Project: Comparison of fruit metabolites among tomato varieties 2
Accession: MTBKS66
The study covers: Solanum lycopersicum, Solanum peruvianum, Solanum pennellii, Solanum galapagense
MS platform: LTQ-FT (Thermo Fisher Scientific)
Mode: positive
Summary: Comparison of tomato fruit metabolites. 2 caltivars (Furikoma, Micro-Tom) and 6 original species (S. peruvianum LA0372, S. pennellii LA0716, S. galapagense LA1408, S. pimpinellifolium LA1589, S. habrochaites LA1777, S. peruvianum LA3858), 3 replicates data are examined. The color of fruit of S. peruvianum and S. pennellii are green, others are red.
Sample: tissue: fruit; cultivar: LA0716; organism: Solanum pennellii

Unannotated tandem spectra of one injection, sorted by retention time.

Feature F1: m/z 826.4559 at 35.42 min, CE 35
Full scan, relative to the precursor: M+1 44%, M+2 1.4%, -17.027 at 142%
479.1816:374 634.1254:488 695.0864:393 695.8701:764 743.3273:999 744.0310:679 804.0164:576 808.6376:572 809.3111:971 816.9037:339

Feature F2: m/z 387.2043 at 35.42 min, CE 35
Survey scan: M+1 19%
127.1320:389 131.0428:44 197.0642:469 210.9135:70 266.8085:125 280.8503:36 285.1441:485 299.1713:999

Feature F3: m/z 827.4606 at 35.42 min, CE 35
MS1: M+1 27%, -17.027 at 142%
611.9102:173 624.9622:174 682.2994:160 753.0938:999 754.1831:361 782.4676:210 794.7717:636 795.5009:186 809.1937:218 809.9034:486

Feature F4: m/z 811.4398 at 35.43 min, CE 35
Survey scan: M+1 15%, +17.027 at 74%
666.3475:164 680.4372:598 681.6214:34 723.1420:117 728.5839:37 736.4288:203 737.0983:999 788.4946:166 793.1988:40 793.8597:61

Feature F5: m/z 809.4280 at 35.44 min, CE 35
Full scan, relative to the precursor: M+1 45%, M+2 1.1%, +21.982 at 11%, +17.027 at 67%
549.6580:638 562.7598:563 653.5241:400 704.6086:321 736.1473:438 780.4660:999 781.4331:585 790.3246:260 791.4812:343 792.3862:736

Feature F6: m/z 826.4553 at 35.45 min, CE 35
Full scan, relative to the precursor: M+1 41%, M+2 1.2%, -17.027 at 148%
421.1945:568 430.3347:297 538.0338:325 654.3262:859 681.9951:601 759.8517:999 781.5093:403 784.8678:499 794.9038:938 803.8964:792

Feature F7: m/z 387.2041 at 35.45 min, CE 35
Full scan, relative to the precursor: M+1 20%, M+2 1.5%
127.0663:327 131.1137:47 196.9596:430 210.9743:86 215.1571:21 266.9559:73 280.9518:40 285.0739:483 299.0463:999

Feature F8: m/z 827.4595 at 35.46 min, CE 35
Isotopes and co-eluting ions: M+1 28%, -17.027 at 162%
421.3525:194 647.5531:303 687.8702:999 698.5186:479 739.0482:980 752.6149:841 753.4391:692 786.3375:740 794.9345:877 809.5959:178

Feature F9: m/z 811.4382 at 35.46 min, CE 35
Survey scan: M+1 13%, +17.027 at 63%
666.1113:132 680.2375:481 681.1183:91 722.7646:136 723.4150:49 736.7789:999 737.4658:358 788.3415:127 789.0138:73 794.0455:76

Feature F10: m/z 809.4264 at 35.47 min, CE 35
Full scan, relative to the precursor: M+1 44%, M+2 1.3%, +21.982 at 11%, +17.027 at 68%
501.4397:999 529.4513:425 549.5410:535 665.5294:380 681.4194:507 763.6670:512 764.4063:318 781.5284:531 790.7169:577 791.6220:342

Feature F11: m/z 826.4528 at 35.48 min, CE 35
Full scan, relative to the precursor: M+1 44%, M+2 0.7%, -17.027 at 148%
664.4194:717 668.2863:753 688.4715:429 695.8851:373 737.3642:225 752.0734:862 785.9819:999 792.3443:270 794.9477:861 808.0377:231

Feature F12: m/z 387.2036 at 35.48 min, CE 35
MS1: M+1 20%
127.1495:296 131.1081:33 197.0451:377 211.0942:72 215.2171:28 266.9779:85 281.0396:47 285.1130:408 299.0851:999

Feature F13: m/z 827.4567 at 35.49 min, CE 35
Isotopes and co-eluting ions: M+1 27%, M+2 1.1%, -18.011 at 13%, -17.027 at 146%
635.4072:353 680.8892:464 696.4019:489 707.4091:372 730.7587:546 736.5499:443 753.4998:364 795.5193:447 809.7109:999 818.4954:393

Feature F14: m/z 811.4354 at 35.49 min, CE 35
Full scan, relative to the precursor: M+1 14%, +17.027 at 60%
666.4037:167 680.0121:233 680.6298:452 723.0806:162 727.7913:53 736.7681:999 737.4758:359 788.4820:240 793.3455:58 794.0610:98

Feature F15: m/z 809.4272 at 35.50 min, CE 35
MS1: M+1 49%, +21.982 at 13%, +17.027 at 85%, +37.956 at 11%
500.9371:245 501.5814:580 549.2294:999 679.2910:294 705.6980:410 780.5818:243 781.4084:633 784.9209:347 791.4474:261 792.3043:251

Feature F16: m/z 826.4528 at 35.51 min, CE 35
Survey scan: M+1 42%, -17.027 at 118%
575.4792:297 646.5512:274 663.0949:610 664.3045:979 751.3019:294 752.4778:778 790.3628:369 794.3382:999 808.4456:484 809.3822:476

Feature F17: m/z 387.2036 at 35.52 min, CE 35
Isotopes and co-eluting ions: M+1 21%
127.1424:327 131.1056:78 196.9118:356 210.8880:92 215.1956:53 266.9522:85 285.1999:479 299.0652:999

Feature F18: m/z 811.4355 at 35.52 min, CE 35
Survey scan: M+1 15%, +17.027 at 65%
666.2164:124 680.2129:483 680.9957:158 722.7706:114 723.4860:51 728.2687:61 736.7734:999 737.4706:308 788.5274:200 793.7057:117

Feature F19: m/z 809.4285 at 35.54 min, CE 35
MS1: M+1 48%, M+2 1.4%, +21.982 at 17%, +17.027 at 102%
501.2168:395 549.4694:999 647.5446:326 705.2034:377 735.5234:369 780.2656:476 781.0092:220 781.6720:355 790.3691:404 791.5084:269

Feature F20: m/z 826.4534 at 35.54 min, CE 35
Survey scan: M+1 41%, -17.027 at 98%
385.4432:95 502.3320:94 575.3708:216 646.1385:129 663.4687:274 664.2645:999 695.6043:119 752.1478:187 772.4065:133 808.4005:167

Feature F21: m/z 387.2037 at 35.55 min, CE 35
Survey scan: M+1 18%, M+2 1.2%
127.1202:370 131.1346:43 196.9427:419 211.1417:58 215.0317:25 266.9394:55 280.9668:33 285.0466:497 299.0836:999

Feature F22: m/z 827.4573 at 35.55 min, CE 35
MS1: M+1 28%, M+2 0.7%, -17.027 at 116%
576.5937:462 647.3328:378 664.3523:447 665.2980:999 696.2964:733 736.0155:324 738.8168:365 752.6666:800 808.9843:484 818.2403:275

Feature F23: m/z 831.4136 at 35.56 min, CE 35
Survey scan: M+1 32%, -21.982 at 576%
339.2770:61 427.2224:999 553.2266:96 605.6060:109 691.3348:26 784.8323:40 812.7967:63 813.5240:66

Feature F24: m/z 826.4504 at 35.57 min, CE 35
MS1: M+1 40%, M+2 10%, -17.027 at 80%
574.4342:124 575.3630:161 646.2530:95 663.3682:134 664.3044:999 695.4876:54 752.1534:91 772.3688:56 794.2401:53 808.4973:69

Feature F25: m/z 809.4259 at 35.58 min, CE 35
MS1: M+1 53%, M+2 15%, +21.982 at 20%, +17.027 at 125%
501.2322:999 549.2701:915 647.2258:430 697.5157:452 735.3577:634 780.4306:799 781.3604:531 790.2568:724 791.4474:509 792.3680:430

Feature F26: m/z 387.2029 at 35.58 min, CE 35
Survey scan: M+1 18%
127.0146:321 130.9649:33 197.0883:325 210.9785:87 215.0561:37 266.9280:104 280.8025:43 285.1849:487 299.1104:999

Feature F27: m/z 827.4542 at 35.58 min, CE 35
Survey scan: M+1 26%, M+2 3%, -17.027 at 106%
575.0138:119 576.4323:222 664.2964:243 665.3710:999 696.6229:121 753.5560:154 773.5207:125 777.6210:118 786.6340:117 791.5482:90

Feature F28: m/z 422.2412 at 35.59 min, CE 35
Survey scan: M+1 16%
285.0933:187 299.1108:788 386.3460:349 386.9461:999

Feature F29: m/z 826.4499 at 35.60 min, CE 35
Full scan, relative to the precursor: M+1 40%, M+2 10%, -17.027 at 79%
575.2932:150 646.3538:104 663.5441:402 664.3262:999 738.3902:77 744.6086:75 752.2363:128 752.9368:91 808.3912:89 809.3359:63

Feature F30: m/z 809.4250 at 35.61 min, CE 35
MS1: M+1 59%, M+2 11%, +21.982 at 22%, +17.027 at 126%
501.3406:906 549.2292:324 606.8698:235 680.4108:529 681.2747:278 721.4438:691 735.3494:583 780.3916:999 781.3857:451 792.3620:430
